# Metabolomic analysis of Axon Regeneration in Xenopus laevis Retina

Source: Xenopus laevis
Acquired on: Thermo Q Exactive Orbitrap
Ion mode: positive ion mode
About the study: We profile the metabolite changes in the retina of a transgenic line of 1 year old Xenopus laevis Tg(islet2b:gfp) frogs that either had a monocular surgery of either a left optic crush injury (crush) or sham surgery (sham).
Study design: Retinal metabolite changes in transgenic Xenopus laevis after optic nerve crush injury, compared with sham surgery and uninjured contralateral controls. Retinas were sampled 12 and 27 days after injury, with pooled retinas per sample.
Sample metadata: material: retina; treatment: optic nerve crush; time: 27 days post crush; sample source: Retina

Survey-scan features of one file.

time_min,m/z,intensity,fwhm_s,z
1.69,285.289,2.1e5,9,-
1.69,215.125,2.1e5,6,-
1.69,160.133,2.1e5,9,-
1.69,233.078,2.0e5,6,-
1.69,155.144,2.0e5,9,-
1.69,132.003,1.9e5,14,-
1.69,342.101,1.9e5,7,-
1.69,334.337,1.9e5,9,-
1.69,271.274,1.8e5,8,-
1.69,338.260,1.8e5,9,-
1.69,299.305,1.6e5,7,-
1.69,387.086,1.6e5,8,-
1.69,313.197,1.6e5,12,-
1.69,301.074,1.5e5,9,-
1.69,299.120,1.5e5,8,-
1.69,139.050,1.5e5,15,-
1.69,374.340,1.5e5,9,-
1.69,91.054,1.4e5,7,-
1.69,302.283,1.4e5,6,-
1.69,146.980,1.3e5,6,-
1.69,127.123,1.3e5,8,-
1.69,270.315,1.3e5,12,-
1.69,129.138,1.2e5,9,-
1.69,148.096,1.2e5,9,-
1.69,277.077,1.2e5,4,-
1.69,158.154,1.2e5,9,-
1.69,121.974,1.2e5,9,-
1.69,228.232,1.1e5,8,-
1.69,312.361,1.1e5,9,-
1.69,283.174,1.1e5,8,-
1.69,495.089,1.0e5,14,-
1.69,123.055,1.0e5,6,-
1.69,172.169,1.0e5,9,-
1.69,155.154,1.0e5,6,-
1.69,200.200,1.0e5,7,-
1.69,254.283,9.9e4,12,-
1.69,141.102,9.9e4,8,-
1.70,256.175,1.2e6,7,1
1.70,318.291,1.0e6,8,1
1.70,324.150,9.8e5,4,1
1.70,352.181,9.7e5,5,1
1.70,483.164,7.3e5,4,1
1.70,125.107,7.2e5,9,1
1.70,564.357,7.1e5,13,1
1.70,522.318,6.5e5,10,-
1.70,440.408,6.1e5,8,1
1.70,139.123,5.5e5,9,1
1.70,196.205,4.9e5,7,1
1.70,240.180,4.9e5,4,1
1.70,460.268,4.9e5,4,1
1.70,182.190,4.5e5,7,-
1.70,444.330,4.1e5,9,1
1.70,102.128,3.2e5,9,-
1.70,268.211,3.1e5,7,-
1.70,655.399,3.1e5,7,-
1.70,239.148,3.1e5,7,-
1.70,611.373,3.1e5,7,-
1.70,394.351,2.8e5,4,1
1.70,567.347,2.8e5,10,-
1.70,313.320,2.7e5,8,1
1.70,130.159,2.5e5,9,-
1.70,308.242,2.3e5,8,-
1.70,786.474,2.2e5,8,-
1.70,489.360,2.0e5,10,-
1.70,251.185,2.0e5,5,-
1.70,296.242,1.8e5,8,-
1.70,524.315,1.8e5,10,-
1.70,700.418,1.7e5,9,-
1.70,472.362,1.7e5,13,1
1.70,560.326,1.7e5,4,-
1.70,114.128,1.6e5,8,-
1.70,449.347,1.6e5,9,-
1.70,434.265,1.5e5,4,-
1.70,506.323,1.5e5,6,-
1.70,219.094,1.4e5,5,-
1.70,462.240,1.3e5,4,-
1.70,480.288,1.3e5,8,-
1.70,416.284,1.3e5,9,-
1.70,352.305,1.3e5,7,-
1.70,452.393,1.2e5,4,-
1.70,429.371,1.2e5,4,-
1.70,422.319,1.2e5,8,-
1.70,326.253,1.2e5,7,-
1.70,569.313,1.1e5,4,-
1.70,613.370,1.1e5,7,-
1.70,416.226,1.1e5,7,-
1.70,516.388,1.0e5,13,-
1.70,455.376,1.0e5,7,-
1.70,485.386,1.0e5,8,-
1.70,474.290,9.9e4,8,-
1.74,87.100,9.0e5,4,-
1.74,81.045,3.7e5,6,-
1.74,103.095,3.3e5,4,-
1.74,69.045,3.1e5,4,-
1.74,123.079,3.0e5,6,-
1.74,100.112,2.5e5,6,-
1.74,90.977,1.2e5,9,-
1.74,101.108,1.1e5,12,-
1.74,94.065,1.1e5,8,-
1.79,285.327,1.0e5,3,-
